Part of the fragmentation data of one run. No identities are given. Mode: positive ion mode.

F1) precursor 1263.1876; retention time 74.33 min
1247.4045 100
1246.4574 63
1204.3793 56
574.4482 39
301.1914 31
1148.8391 31
1077.3344 30
701.6659 29
1218.4714 26
1203.3738 25
1188.1436 23
823.7839 22
1039.2690 21
1040.9034 21
409.3163 18
1222.4548 18
1216.5824 18
893.0823 18

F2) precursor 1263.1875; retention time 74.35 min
1244.8248 100
1204.5807 51
1245.5404 51
1202.6079 50
1100.7498 41
1246.4076 30
1090.0741 27
1206.0865 25
281.1620 25
1219.5673 23
1222.7019 22
1218.3074 21
617.7363 20
1226.4163 20
463.5320 19
591.3470 19
1217.6530 19
817.7981 19

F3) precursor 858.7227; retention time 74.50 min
183.9675 100
184.9896 25
840.8063 18
841.5830 14
185.9739 6
717.7035 6

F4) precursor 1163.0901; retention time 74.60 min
1145.2635 100
1146.0593 32
889.8871 32
862.0352 26
1050.9939 22
1113.0615 18
767.4662 18
934.4988 18
1077.1436 17
699.8134 16
925.2480 15
1161.4224 13
1147.3243 12
1093.0115 12
1128.1521 12
878.7222 10
1141.6001 10
756.4102 8

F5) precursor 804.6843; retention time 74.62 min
184.0196 100
786.6461 4
787.7089 3
663.5186 3

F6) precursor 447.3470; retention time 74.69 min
289.0873 100
141.0206 64
307.2077 32
85.0436 11
99.0994 8
429.3953 6
430.3252 4
148.9107 3

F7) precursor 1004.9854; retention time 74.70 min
988.0398 100
1004.9998 48
731.7650 38
705.8411 33
730.8938 28
620.8243 18
648.7299 18
649.8050 18
677.7510 16
704.8136 16
986.4453 16
676.6699 14
987.1145 11
592.7234 11
945.2152 11
621.8066 10
593.6427 9
946.9448 7

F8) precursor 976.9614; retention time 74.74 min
864.9871 100
958.5762 83
959.4116 62
919.0747 53
960.0995 48
549.5637 46
650.7552 45
939.2522 44
938.2500 41
961.3209 39
886.1001 38
676.7776 34
884.4409 31
675.0661 31
703.8496 31
690.7853 29
920.9899 26
949.0115 25

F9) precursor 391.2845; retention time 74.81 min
279.1230 100
148.9754 85
113.0894 30
261.0293 25
167.0678 18

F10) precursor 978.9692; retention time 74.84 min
961.9810 100
705.7852 92
918.8203 55
679.8544 51
961.2147 46
677.7562 45
574.5922 40
565.6551 37
678.8751 27
691.8226 25
704.8580 23
650.9979 21
960.2180 20
943.9084 20
919.8267 19
950.0076 17
651.8468 17
593.6815 16

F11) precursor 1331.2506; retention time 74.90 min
1315.3492 100
1314.2773 14
1159.1924 10
1042.1804 9
1302.5724 8
1023.0972 7
1163.0852 7
886.9752 6
1259.0659 6
899.9950 6
1030.4735 6
769.5332 6
300.0667 6
1286.5743 6
1219.1522 5
626.5884 5
836.1792 5
754.8794 5

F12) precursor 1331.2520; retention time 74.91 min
1314.0054 100
1080.0927 34
1315.4902 34
840.6423 30
802.1118 23
483.2056 20
1297.5172 20
395.2593 19
1133.7620 17
664.6653 17
883.6244 16
299.2878 15
273.2271 15
1314.6821 15
365.4156 15
421.3256 15
1283.4290 14
599.6000 14

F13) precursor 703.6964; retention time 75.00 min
685.6142 100
184.0733 96
686.6272 64
577.5296 25
504.5631 23
503.3747 17
575.1345 16
641.8143 15
367.1684 14
643.2704 14
365.3143 13
339.3367 12
416.4853 11
435.7225 10
687.5582 9
510.3555 8
679.6417 8
657.4891 8

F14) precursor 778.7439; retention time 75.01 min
184.0730 100
185.0768 23
601.0671 6
260.2042 6
676.7695 6
276.9933 6
180.8098 6
156.8891 6
178.0075 5
149.1677 5
458.4905 5
667.5027 5
115.1270 4

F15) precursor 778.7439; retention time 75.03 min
760.7666 100
184.0768 48
392.2260 32
753.1300 32
718.7471 31
761.6823 24
720.6200 23
747.9219 22
750.7979 22
637.8593 20
754.0795 18
387.3301 18
746.8992 13
734.5239 13
748.8065 12
754.8746 12
185.1207 11
186.0628 11

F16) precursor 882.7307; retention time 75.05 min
183.9702 100
600.5345 11
823.6648 7
599.5344 7
864.5076 6
616.5471 5
614.5465 4
822.6205 4
865.2565 4
770.7045 4
642.5968 3

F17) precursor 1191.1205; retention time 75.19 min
1173.2252 100
889.9935 43
918.0897 42
1158.5903 34
890.9434 30
1161.3744 25
1149.4375 22
656.4550 21
841.7485 19
882.9828 18
1150.4128 18
1189.3131 17
1155.1339 16
1159.6476 16
1132.7174 15
1056.4612 14
1145.2045 13
533.2065 13

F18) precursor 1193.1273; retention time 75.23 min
1175.4222 100
891.0061 64
1190.5804 46
1184.2303 43
1054.7397 41
1132.9966 28
920.1001 28
891.8525 27
919.1664 24
1148.5688 23
1176.3970 22
1145.2518 21
590.1877 21
805.8142 19
1137.2856 18
937.4264 16
585.5888 15
464.8793 14

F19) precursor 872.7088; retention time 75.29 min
183.9785 100
855.8575 22
575.6062 9
601.6133 5
854.9462 5
577.6273 5
837.6212 5
573.5666 5
814.8616 5
687.8384 5
853.9686 4
184.8355 3
864.0995 3
298.3708 3
464.3329 3

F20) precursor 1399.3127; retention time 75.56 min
1383.4657 100
1382.5282 33
1384.5142 14
1105.2444 9
1289.1672 9
561.5311 9
972.0118 9
832.8300 8
1367.7167 7
886.6460 7
626.9603 7
1365.7126 7
419.2719 7
1147.1031 7
1391.3958 7
1339.8157 7
317.3544 7
1369.9323 6

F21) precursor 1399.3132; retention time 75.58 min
1382.5155 100
1381.5565 95
1311.5702 78
725.6000 63
1309.7250 61
545.7701 59
1226.1206 54
664.6143 46
614.0926 44
1190.0105 41
1090.3755 40
569.4995 40
1340.2964 39
819.5171 39
1145.7296 38
1363.0702 34
1055.0962 33
787.0890 32

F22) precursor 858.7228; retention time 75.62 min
183.9504 100
184.9714 32
841.0516 10
841.8179 9
185.9643 9
840.2151 7

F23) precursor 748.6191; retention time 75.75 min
183.9911 100
730.1772 11
185.0792 8
364.3004 7
731.7028 6
731.0822 5
688.7708 4
705.7102 3
491.4021 3
739.5431 3

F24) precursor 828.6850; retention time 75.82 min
184.0085 100
811.1014 13
796.0173 3

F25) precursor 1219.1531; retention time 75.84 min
918.0713 100
1201.5585 33
1163.3369 23
1175.4185 23
1200.6372 19
889.9956 17
1177.5231 16
631.4363 13
1049.0916 13
938.7510 12
1190.3972 12
1138.6511 11
1159.2601 10
1173.3302 10
651.8372 9
828.3698 8
682.9275 8
1144.9713 8

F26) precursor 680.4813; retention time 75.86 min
662.7123 100
663.5466 97
624.5090 67
623.5518 37
644.6700 24
671.5430 20
620.5010 20
638.4420 20
662.0347 16
467.3887 16
608.6510 14
635.0338 13
265.1964 13
427.4970 13
351.2384 12
439.5365 12
603.5454 11
567.3400 11

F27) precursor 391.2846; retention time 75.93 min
279.1340 100
148.9679 75
113.0841 26
261.0233 24
166.9834 15
373.3079 5

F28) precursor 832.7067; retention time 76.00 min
184.0187 100
185.0723 27
186.0246 13
355.0779 10
814.6021 7
815.6028 4
706.6063 4
813.6482 4
594.4217 3

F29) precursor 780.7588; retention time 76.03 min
762.6895 100
763.6405 65
721.6388 55
597.5129 38
392.8160 35
184.0698 32
745.8627 29
751.0537 19
647.8459 18
389.3865 18
755.9414 16
601.2275 15
738.8845 13
720.5813 13
772.0621 13
572.4620 13
765.2732 12
635.4011 12

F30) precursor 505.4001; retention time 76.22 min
487.4420 100
488.3612 52
496.6663 35
445.3784 25
447.4347 9
461.3822 9
429.4060 8
469.4182 7
459.5159 7
463.4996 5
473.2723 5
441.3003 5
431.3449 5
470.4441 4
427.3364 4
432.2727 4
345.3081 4
403.4306 4

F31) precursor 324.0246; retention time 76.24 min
264.1059 100
265.0404 49
305.2623 30
306.1744 27
263.1204 9
307.2071 7
282.0821 6
278.2524 5
295.3550 5
260.3244 5
266.2195 4
150.1758 4

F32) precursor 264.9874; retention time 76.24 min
222.9762 100
223.9778 53
264.9867 43
224.9784 20
221.9923 7
247.9717 3

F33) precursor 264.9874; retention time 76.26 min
247.1333 100
207.1627 11
177.1029 11
246.1805 10
247.9982 8
204.9314 7
149.0569 5
123.1355 4
203.0960 4
181.1413 4
222.1755 4
229.1188 4
163.1165 4
218.1874 4
164.9519 4
209.1788 3
179.0768 3

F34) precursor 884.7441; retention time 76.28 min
183.9950 100
867.6860 34
866.9846 15
866.2340 13
185.1455 12
772.8812 10
618.5737 9
628.6234 9
824.6876 7
840.6301 6
843.0658 6
701.7560 6
186.1668 6
826.0812 5
698.3562 5
627.7852 5
842.2604 5
848.9569 5

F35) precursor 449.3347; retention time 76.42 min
431.3353 100
432.3038 26
141.1757 25
389.2841 24
290.1079 21
291.1609 15
390.4347 12
142.1469 12
391.2052 12
309.3669 10
364.2353 9
441.0277 8
404.6879 8
393.3294 7
99.1345 7
365.0827 6
403.4385 6
413.3861 6

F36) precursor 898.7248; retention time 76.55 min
881.6765 100
183.9861 97
577.6255 23
599.5746 20
786.7377 17
880.0806 14
863.9473 13
601.6553 12
869.9664 10
852.1987 9
838.9325 7
811.7930 7
888.3748 7
504.2858 6
643.4391 6
492.4396 6
642.5345 6
550.4680 5

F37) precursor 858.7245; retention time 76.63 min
184.0111 100
185.0929 20
841.6956 16
186.0706 7
840.9849 6
840.2358 6
717.9305 4
675.6024 3

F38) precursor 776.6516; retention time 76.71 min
183.9750 100
758.5679 17
759.6094 14
591.5763 9
578.9415 8
185.0009 6
733.7001 6
538.5907 5
392.3464 5
741.1613 5
186.0344 4
375.2600 4
311.2426 4
622.3353 3
603.5167 3
744.3815 3

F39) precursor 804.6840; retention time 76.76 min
183.9968 100
786.7107 5
591.4487 3
566.6733 3
185.0665 3
787.5905 3

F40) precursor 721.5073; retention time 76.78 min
184.0216 100
703.6058 21
702.9719 17
661.6683 11
184.9744 10
595.5341 8
704.3729 7
594.5648 5
660.7063 4
538.5676 4
483.4626 3
689.5260 3

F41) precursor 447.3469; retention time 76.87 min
289.0937 100
141.0507 64
307.1556 32
99.0301 12
85.0968 10
429.3669 6
148.9945 5
387.2454 4
431.1895 3

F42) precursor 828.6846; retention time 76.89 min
183.9654 100
811.1818 9
769.6754 8
810.2931 7
811.9927 5
687.7225 4
768.5515 3

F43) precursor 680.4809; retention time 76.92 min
624.4651 100
644.6258 23
423.1452 20
394.4804 19
498.3092 17
662.0250 15
662.7404 13
569.4681 13
552.4545 12
638.7970 10
381.3450 10
608.5373 9
509.8491 9
622.3365 8
620.5074 5
455.5073 4

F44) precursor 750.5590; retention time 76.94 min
184.1172 100
732.7292 49
707.5404 38
390.3880 38
364.3469 34
731.7920 32
185.0420 29
691.9178 24
387.3574 20
690.4374 14
706.5020 11
537.5731 11
575.6122 10
708.5808 10
723.3296 10
563.8887 9
692.5944 9
582.3873 9

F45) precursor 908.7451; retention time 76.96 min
849.7897 100
183.9696 73
607.6850 61
891.7920 49
625.6476 32
848.7102 29
890.3615 29
626.5526 23
872.8495 23
723.5442 23
429.1961 22
642.5601 19
891.1532 16
725.8081 16
594.4946 15
579.8171 14
796.9551 13
876.2772 13

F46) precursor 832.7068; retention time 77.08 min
184.0272 100
185.0880 22
814.6685 10
186.0451 10
355.1230 9
706.6709 5
796.9666 4
815.5491 3
774.2289 3

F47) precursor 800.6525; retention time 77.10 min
183.9846 100
741.6600 8
782.7617 8
659.7307 7
778.6722 6
740.6340 6
776.8286 6
757.7582 5
768.8246 4
771.4067 4
395.4663 3
715.4457 3
560.5276 3

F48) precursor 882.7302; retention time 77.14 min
183.9493 100
823.7914 12
864.9973 8
599.4785 7
614.5507 5
616.5287 5
822.5758 4
846.7714 3

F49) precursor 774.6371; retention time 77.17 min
184.0202 100
756.7201 6
184.9928 6
757.6791 4

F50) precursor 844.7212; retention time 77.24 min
184.0451 100
826.4620 14
785.8394 9
827.4724 8
464.4392 7
818.9062 7
812.1165 6
605.4963 5
784.9714 4
819.9871 4
659.6351 4
823.9238 4
698.7760 3
642.8508 3
771.6444 3
812.9609 3

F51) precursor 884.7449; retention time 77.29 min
184.0221 100
866.6661 17
867.4885 12
824.7209 11
848.3474 6
841.5896 6
627.5466 4
185.0310 4
868.3354 4
821.7988 4
186.0500 4
628.6094 4
863.3724 3
875.8649 3
615.7244 3

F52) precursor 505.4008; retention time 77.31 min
487.4242 100
496.6718 56
488.3385 50
445.3445 23
469.3864 9
489.1365 8
497.3994 8
447.4005 8
251.1870 7
417.2672 7
463.2292 7
460.7183 6
470.4211 6
473.2447 6
365.4182 5
179.1812 5
499.6903 4
393.3260 4

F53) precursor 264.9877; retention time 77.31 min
222.9765 100
223.9781 54
264.9869 43
224.9788 21
221.9925 7
247.9719 3

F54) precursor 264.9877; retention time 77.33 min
247.1769 100
209.1957 15
229.2179 14
248.2775 14
205.0282 11
246.2782 11
219.1372 11
181.1342 10
223.0832 9
237.2005 8
195.2450 8
167.1143 8
139.0817 7
221.0913 7
123.1042 6
163.9795 6
111.1416 6
154.0457 5

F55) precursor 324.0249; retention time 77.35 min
263.9807 100
265.0060 45
306.1936 22
305.2236 13
307.1983 5
282.1219 3

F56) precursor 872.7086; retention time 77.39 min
183.9906 100
855.7936 24
687.5770 7
854.9531 7
813.6458 6
838.0746 5
760.9562 5
854.0491 4
838.9937 4
575.5663 3
848.1874 3
864.0223 3

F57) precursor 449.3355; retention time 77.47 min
431.3364 100
432.3511 34
290.2200 21
389.1443 19
391.0061 18
291.2712 17
142.1714 11
440.7464 9
141.1034 7
289.1547 7
405.4372 7
419.3201 6
343.1522 5
309.3094 5
387.3766 5
375.3770 4
407.4928 4
85.1160 4

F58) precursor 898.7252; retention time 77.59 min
184.0167 100
881.5675 81
599.5830 17
880.0217 15
786.8370 12
601.6354 11
839.6729 9
492.3649 7
859.0548 6
862.9225 6
863.9331 5
600.9338 5
796.6713 5
577.6539 5
846.0958 4
634.6011 4
612.4158 4
291.1816 4

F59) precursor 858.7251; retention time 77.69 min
183.9836 100
184.9818 15
186.0438 8
841.0641 7
841.7998 6
717.8665 3

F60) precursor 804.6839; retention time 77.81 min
184.0181 100
184.9454 3
786.7838 3
591.5808 3

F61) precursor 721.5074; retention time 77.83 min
184.0213 100
703.7201 19
702.9473 10
185.0408 10
661.5260 9
678.0000 7
595.3169 6
580.5192 6
689.9686 6
712.4485 6
685.3016 5
534.0062 5
679.3462 5
537.5094 4
691.5226 4
397.2397 4
704.4415 4
593.5518 4

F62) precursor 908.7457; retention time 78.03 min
849.6653 100
184.0116 41
890.9933 23
723.6387 15
848.4995 10
626.4863 9
607.6110 9
625.5736 9
311.3398 7
725.7378 7
599.7106 6
850.8405 6
891.8101 6
890.0352 5
878.7875 5
807.4037 4
627.7334 4
876.2850 4

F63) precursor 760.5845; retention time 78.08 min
183.9690 100
742.4727 10
547.4222 6
743.5883 5
505.1601 4
619.6415 4
281.0682 3

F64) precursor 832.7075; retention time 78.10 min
183.9874 100
185.0811 24
815.5819 12
814.4091 11
185.9952 8
354.9744 7
649.6287 4

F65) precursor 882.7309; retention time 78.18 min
183.9623 100
823.7788 22
599.5632 11
822.5774 10
600.6078 8
864.6670 7
616.5159 5
625.6583 5
626.5844 5

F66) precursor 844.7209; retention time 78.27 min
183.9688 100
826.5765 14
785.6166 13
464.2851 9
659.5966 8
827.7279 7
784.7008 5
809.2273 5
560.5626 3
786.5267 3

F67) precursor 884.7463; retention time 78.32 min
183.9810 100
867.7212 7
866.8705 6
824.6210 5
185.0174 5
602.7123 4
628.4681 3
825.6686 3
599.5298 3

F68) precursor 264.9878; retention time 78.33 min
222.9766 100
264.9871 54
223.9781 50
224.9788 16
221.9927 7
247.9717 3

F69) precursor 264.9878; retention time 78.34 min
247.2888 100
219.1820 19
205.1508 14
248.1911 11
207.0406 11
149.0780 10
223.1039 10
209.2308 7
177.1179 7
232.2299 6
175.1375 6
250.1172 4
148.1294 4
167.2116 4
137.0937 4
120.9924 4
236.2682 4
229.1303 4

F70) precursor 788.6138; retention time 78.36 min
184.0637 100
770.6855 25
771.6003 10
730.3634 7
729.5343 7
647.5240 7
524.7399 5
186.0363 4
690.3842 4
546.8372 3

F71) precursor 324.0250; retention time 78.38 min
264.0266 100
265.0191 49
306.3154 22
305.2299 6
278.2705 6
212.1053 4
307.2048 4
280.7082 4
184.0544 3
209.1935 3
239.2064 3

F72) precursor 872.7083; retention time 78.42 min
184.0009 100
855.6255 23
687.7584 8
575.5994 7
599.5228 6
813.7291 6
812.6829 5
854.8403 4
590.6472 3

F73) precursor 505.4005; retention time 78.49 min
487.3810 100
488.3833 42
496.8229 35
445.2121 19
469.4166 13
447.2785 11
428.3709 9
461.0811 6
431.2923 6
445.9746 5
459.4685 5
451.3362 5
444.4635 5
378.4068 4
351.2684 4
346.8920 4
470.4833 4
443.3526 4

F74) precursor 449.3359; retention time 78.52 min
431.4578 100
389.1827 53
391.0825 45
432.3151 24
290.2573 19
291.3023 18
390.1905 15
413.4039 12
414.3237 10
142.1894 10
289.2318 9
417.3689 7
405.9849 7
375.3700 6
407.1353 6
395.4160 6
433.8378 5
347.8152 5

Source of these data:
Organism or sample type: Homo sapiens
MS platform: LTQ Orbitrap Velos
Study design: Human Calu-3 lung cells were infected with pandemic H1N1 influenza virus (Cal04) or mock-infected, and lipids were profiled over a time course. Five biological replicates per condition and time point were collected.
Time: 24 h
Material: cultured lung cells, lipid extract
Strain: Calu-3
Treatment: mock infection
Method: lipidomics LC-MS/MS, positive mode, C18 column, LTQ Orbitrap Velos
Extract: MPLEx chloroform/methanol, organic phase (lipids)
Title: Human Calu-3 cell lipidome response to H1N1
